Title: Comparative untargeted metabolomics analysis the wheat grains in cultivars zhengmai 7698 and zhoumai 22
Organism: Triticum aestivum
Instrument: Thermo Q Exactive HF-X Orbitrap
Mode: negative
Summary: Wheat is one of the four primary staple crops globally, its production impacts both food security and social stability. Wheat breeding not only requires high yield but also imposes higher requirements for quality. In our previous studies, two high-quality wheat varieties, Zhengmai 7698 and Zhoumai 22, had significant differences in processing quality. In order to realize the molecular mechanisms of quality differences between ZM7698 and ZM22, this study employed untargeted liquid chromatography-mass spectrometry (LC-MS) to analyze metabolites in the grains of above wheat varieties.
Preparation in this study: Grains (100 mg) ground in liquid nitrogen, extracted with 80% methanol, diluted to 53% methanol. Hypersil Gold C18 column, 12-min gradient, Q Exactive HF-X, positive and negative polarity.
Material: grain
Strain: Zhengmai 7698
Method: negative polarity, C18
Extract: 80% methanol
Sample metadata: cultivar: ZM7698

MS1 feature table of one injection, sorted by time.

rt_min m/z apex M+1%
5.79 305.023 6.4e6 -
5.79 198.998 4.3e6 -
5.79 197.118 1.9e6 -
5.79 297.113 1.5e6 -
5.79 217.144 1.1e6 -
5.80 289.011 5.9e6 -
5.80 315.027 2.8e6 -
5.80 175.097 2.6e6 -
5.80 1271.881 1.9e6 -
5.80 723.382 1.8e6 -
5.80 215.129 1.4e6 -
5.81 319.001 6.5e6 -
5.81 509.260 5.4e6 -
5.81 373.088 5.1e6 -
5.81 679.355 4.2e6 37
5.81 375.166 3.5e6 -
5.81 263.129 3.4e6 -
5.81 283.020 2.6e6 -
5.81 173.002 2.3e6 -
5.81 395.034 2.3e6 -
5.81 767.372 2.2e6 -
5.81 175.112 2.0e6 -
5.81 123.080 2.0e6 -
5.81 181.007 1.6e6 -
5.81 677.340 1.6e6 -
5.81 357.192 1.6e6 -
5.81 459.224 1.1e6 -
5.82 681.371 5.1e6 32
5.82 381.018 4.0e6 -
5.82 190.993 3.9e6 -
5.82 375.104 3.1e6 -
5.82 441.076 3.0e6 -
5.82 132.990 2.9e6 -
5.82 355.083 2.6e6 -
5.82 335.033 2.6e6 -
5.82 531.281 2.5e6 -
5.82 138.019 2.4e6 -
5.82 499.233 2.4e6 -
5.82 443.092 1.7e6 -
5.82 721.367 1.4e6 -
5.83 321.017 5.5e6 -
5.83 287.032 2.8e6 -
5.83 260.980 2.5e6 -
5.83 275.187 1.1e6 -
5.84 125.096 8.4e6 -
5.84 214.993 7.0e6 -
5.84 248.979 6.1e6 -
5.84 271.001 4.9e6 -
5.84 265.105 4.5e6 -
5.84 201.113 3.5e6 -
5.84 427.040 1.8e6 -
5.84 765.357 1.7e6 -
5.84 161.001 1.4e6 -
5.85 210.999 5.7e6 -
5.85 345.054 4.4e6 -
5.85 445.031 2.9e6 -
5.85 185.002 2.6e6 -
5.85 259.019 1.9e6 -
5.85 271.050 1.8e6 -
5.85 169.086 1.8e6 -
5.85 481.031 1.5e6 -
5.85 237.035 1.3e6 -
5.85 471.030 1.1e6 -
5.86 333.017 5.5e6 -
5.86 164.996 3.7e6 -
5.86 253.010 3.3e6 -
5.86 413.042 2.8e6 -
5.86 861.247 2.2e6 -
5.86 203.013 1.8e6 -
5.86 433.245 1.8e6 -
5.87 220.984 6.3e6 -
5.87 197.002 4.9e6 -
5.87 239.090 3.2e6 -
5.87 411.201 2.9e6 -
5.87 224.979 1.6e6 -
5.88 224.995 7.1e6 -
5.88 231.005 5.7e6 -
5.88 232.984 5.3e6 -
5.88 265.010 3.9e6 -
5.88 221.003 3.2e6 -
5.88 193.008 2.3e6 -
5.88 439.292 1.9e6 -
5.88 229.108 1.7e6 -
5.88 366.984 1.3e6 -
5.88 269.042 1.2e6 -
5.89 337.029 6.2e6 -
5.89 235.000 4.8e6 -
5.89 267.124 4.3e6 -
5.89 304.985 3.4e6 -
5.89 253.144 3.0e6 -
5.89 289.106 2.6e6 -
5.89 217.144 2.4e6 -
5.89 213.014 2.1e6 -
5.89 321.133 1.2e6 -
5.89 301.048 1.2e6 -
5.90 365.024 4.3e6 -
5.90 176.997 3.9e6 -
5.90 373.187 3.8e6 -
5.90 379.213 2.8e6 -
5.90 352.986 2.6e6 -
5.90 319.038 2.6e6 -
5.90 223.134 2.1e6 -
5.90 769.387 1.5e6 -
5.90 201.014 1.2e6 -
5.91 537.329 5.5e6 31
5.91 219.004 4.1e6 -
5.91 173.118 3.8e6 -
5.91 277.010 3.4e6 -
5.91 317.022 2.5e6 -
5.91 269.139 2.4e6 -
5.91 217.009 2.3e6 -
5.91 183.004 2.3e6 -
5.91 417.250 1.6e6 -
5.91 210.982 1.5e6 -
5.91 509.044 1.5e6 -
5.91 455.036 1.4e6 -
5.91 455.227 1.3e6 -
5.91 137.001 1.2e6 -
5.92 387.239 6.9e6 25
5.92 196.984 6.0e6 -
5.92 607.334 5.7e6 33
5.92 341.102 5.7e6 -
5.92 190.928 3.8e6 -
5.92 525.198 3.0e6 -
5.92 241.108 3.0e6 -
5.92 675.322 2.7e6 -
5.92 457.242 2.2e6 -
5.92 683.386 2.2e6 -
5.92 351.045 2.2e6 -
5.92 379.161 2.1e6 -
5.92 515.286 1.7e6 -
5.92 631.332 1.7e6 -
5.92 273.171 1.4e6 -
5.92 187.018 1.3e6 -
5.92 293.103 1.3e6 -
5.92 519.011 1.2e6 -
5.93 283.001 6.1e6 -
5.93 245.003 5.6e6 -
5.93 166.992 5.3e6 -
5.93 353.024 4.5e6 -
5.93 277.108 3.2e6 -
5.93 399.108 2.7e6 -
5.93 381.228 1.6e6 -
5.93 359.033 1.5e6 -
5.93 533.026 1.4e6 -
5.93 331.249 1.2e6 -
5.94 208.984 5.1e6 -
5.94 205.008 3.7e6 -
5.94 199.097 3.5e6 -
5.94 251.011 2.9e6 -
5.94 155.107 1.9e6 -
5.94 235.019 1.6e6 -
5.94 272.980 1.5e6 -
5.94 320.982 1.4e6 -
5.94 709.401 1.3e6 -
5.95 279.006 6.6e6 -
5.95 336.992 5.5e6 -
5.95 369.035 4.1e6 -
5.95 243.005 3.2e6 -
5.95 221.079 3.0e6 -
5.95 309.016 2.7e6 -
5.95 347.033 2.2e6 -
5.95 227.129 1.8e6 -
5.95 146.938 1.3e6 -
5.95 419.265 7.8e6 26
5.95 751.376 7.5e6 36
5.95 567.339 6.2e6 37
5.95 368.999 5.8e6 -
5.95 260.996 5.2e6 -
5.95 367.002 4.8e6 -
5.95 431.015 3.8e6 -
5.95 413.025 3.4e6 -
5.95 385.030 3.1e6 -
5.95 518.305 2.9e6 -
5.95 477.038 2.6e6 -
5.95 286.977 2.5e6 -
5.95 465.271 1.9e6 -
5.95 729.368 1.8e6 -
5.95 501.018 1.5e6 -
5.95 267.026 1.5e6 -
5.95 344.981 1.4e6 -
5.95 345.037 1.1e6 -
5.96 707.387 7.2e6 42
5.96 749.361 7.1e6 39
5.96 705.371 6.9e6 -
5.96 587.305 3.6e6 -
5.96 565.323 3.3e6 -
5.96 495.028 2.6e6 -
5.96 773.359 2.0e6 -
5.96 379.039 1.9e6 -
5.96 217.050 1.8e6 -
5.96 407.033 1.7e6 -
5.96 727.353 1.6e6 -
5.96 180.991 1.5e6 -
5.96 291.026 1.4e6 -
5.96 326.903 1.4e6 -
5.96 465.038 1.3e6 -
5.96 409.185 1.3e6 -
5.96 279.026 1.3e6 -
5.97 236.995 7.4e6 -
